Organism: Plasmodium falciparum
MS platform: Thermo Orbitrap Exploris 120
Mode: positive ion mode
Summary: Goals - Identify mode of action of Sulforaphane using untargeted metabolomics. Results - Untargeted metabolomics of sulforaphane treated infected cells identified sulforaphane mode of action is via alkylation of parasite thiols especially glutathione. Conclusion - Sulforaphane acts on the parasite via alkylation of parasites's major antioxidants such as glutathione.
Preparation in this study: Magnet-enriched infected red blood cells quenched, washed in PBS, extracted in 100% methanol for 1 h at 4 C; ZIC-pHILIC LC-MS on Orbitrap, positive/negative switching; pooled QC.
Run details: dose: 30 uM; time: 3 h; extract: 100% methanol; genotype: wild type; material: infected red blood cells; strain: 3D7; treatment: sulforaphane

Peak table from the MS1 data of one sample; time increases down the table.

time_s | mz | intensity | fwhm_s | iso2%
617 | 229.182 | 3.2e5 | 9 | -
617 | 566.428 | 2.5e5 | 49 | -
617 | 637.136 | 2.5e5 | 19 | -
618 | 1014.647 | 2.8e5 | 14 | -
619 | 215.094 | 5.2e5 | 36 | -
619 | 1007.665 | 4.1e5 | 17 | -
619 | 801.685 | 3.4e5 | 27 | -
619 | 775.605 | 3.2e5 | 26 | -
619 | 162.076 | 2.6e5 | 42 | -
619 | 360.224 | 8.0e5 | 20 | -
619 | 212.104 | 7.1e5 | 24 | -
619 | 136.062 | 3.5e5 | 8 | -
619 | 189.123 | 3.5e5 | 23 | -
619 | 785.589 | 2.8e5 | 27 | -
619 | 124.087 | 2.6e5 | 70 | -
619 | 732.610 | 2.6e5 | 26 | -
619 | 143.045 | 2.6e5 | 17 | -
620 | 875.205 | 1.4e6 | 23 | -
620 | 247.129 | 5.1e5 | 13 | -
620 | 664.146 | 4.0e5 | 17 | -
620 | 783.573 | 3.2e5 | 32 | -
620 | 664.164 | 2.8e5 | 11 | -
620 | 686.347 | 2.8e5 | 12 | -
620 | 780.651 | 2.8e5 | 23 | -
620 | 809.589 | 2.4e5 | 39 | -
621 | 817.707 | 7.5e5 | 25 | -
621 | 214.101 | 7.1e5 | 5 | -
621 | 679.550 | 4.5e5 | 9 | -
621 | 687.102 | 2.8e5 | 25 | -
622 | 996.173 | 1.0e6 | 12 | -
622 | 345.078 | 8.7e5 | 15 | -
622 | 668.110 | 6.7e5 | 12 | -
622 | 231.097 | 4.7e5 | 41 | -
623 | 1006.662 | 1.2e6 | 15 | -
623 | 73.903 | 1.0e6 | 7 | -
623 | 349.074 | 9.9e5 | 13 | -
623 | 759.573 | 6.5e5 | 25 | -
623 | 136.062 | 5.8e5 | 12 | -
623 | 785.653 | 4.3e5 | 20 | -
623 | 242.629 | 3.7e5 | 9 | -
623 | 168.069 | 2.8e5 | 10 | -
623 | 439.211 | 2.4e5 | 25 | -
623 | 291.834 | 2.2e5 | 14 | -
624 | 760.201 | 4.1e5 | 6 | -
624 | 675.101 | 3.8e5 | 20 | -
624 | 227.183 | 3.6e5 | 28 | -
624 | 855.226 | 3.2e5 | 18 | -
624 | 212.108 | 3.0e5 | 11 | -
624 | 212.079 | 2.7e5 | 11 | -
624 | 668.611 | 2.6e5 | 10 | -
625 | 784.586 | 6.5e5 | 27 | -
625 | 774.601 | 6.1e5 | 24 | -
625 | 462.851 | 5.3e5 | 29 | -
625 | 790.623 | 5.2e5 | 25 | -
625 | 855.351 | 5.1e5 | 4 | -
625 | 808.585 | 4.5e5 | 23 | -
625 | 335.064 | 4.3e5 | 17 | -
625 | 724.084 | 3.9e5 | 24 | -
625 | 731.606 | 3.7e5 | 27 | -
625 | 769.661 | 3.0e5 | 16 | -
625 | 262.051 | 2.8e5 | 17 | -
625 | 154.134 | 2.5e5 | 10 | -
625 | 667.612 | 2.2e5 | 8 | -
626 | 428.037 | 1.5e6 | 16 | -
626 | 787.669 | 1.5e6 | 25 | 16
626 | 213.095 | 1.2e6 | 27 | -
626 | 214.099 | 1.1e6 | 33 | -
626 | 995.672 | 1.0e6 | 13 | -
626 | 524.058 | 9.0e5 | 15 | -
626 | 760.423 | 7.3e5 | 8 | -
626 | 876.207 | 5.3e5 | 22 | -
626 | 353.075 | 5.2e5 | 16 | -
626 | 84.510 | 3.6e5 | 27 | -
626 | 375.199 | 2.7e5 | 16 | -
626 | 781.152 | 2.7e5 | 21 | -
626 | 400.219 | 2.4e5 | 12 | -
627 | 703.575 | 1.2e6 | 27 | -
627 | 149.128 | 7.9e5 | 25 | -
627 | 213.092 | 5.1e5 | 29 | -
627 | 291.499 | 4.7e5 | 14 | -
627 | 811.669 | 4.4e5 | 24 | -
627 | 185.128 | 2.8e5 | 8 | -
627 | 279.159 | 2.7e5 | 90 | -
627 | 453.377 | 2.5e5 | 11 | -
627 | 382.201 | 2.3e5 | 22 | -
627 | 764.607 | 2.3e5 | 21 | -
627 | 542.290 | 2.3e5 | 12 | -
628 | 170.058 | 2.0e6 | 10 | -
628 | 212.090 | 1.3e6 | 12 | -
628 | 212.102 | 1.2e6 | 29 | -
628 | 686.099 | 1.1e6 | 25 | -
628 | 194.085 | 7.0e5 | 34 | -
628 | 340.273 | 5.9e5 | 19 | -
628 | 340.249 | 5.0e5 | 28 | -
628 | 679.549 | 4.9e5 | 5 | -
628 | 841.716 | 3.4e5 | 24 | -
628 | 679.481 | 3.0e5 | 30 | -
628 | 736.576 | 2.9e5 | 26 | -
628 | 675.603 | 2.6e5 | 13 | -
629 | 229.182 | 3.5e5 | 40 | -
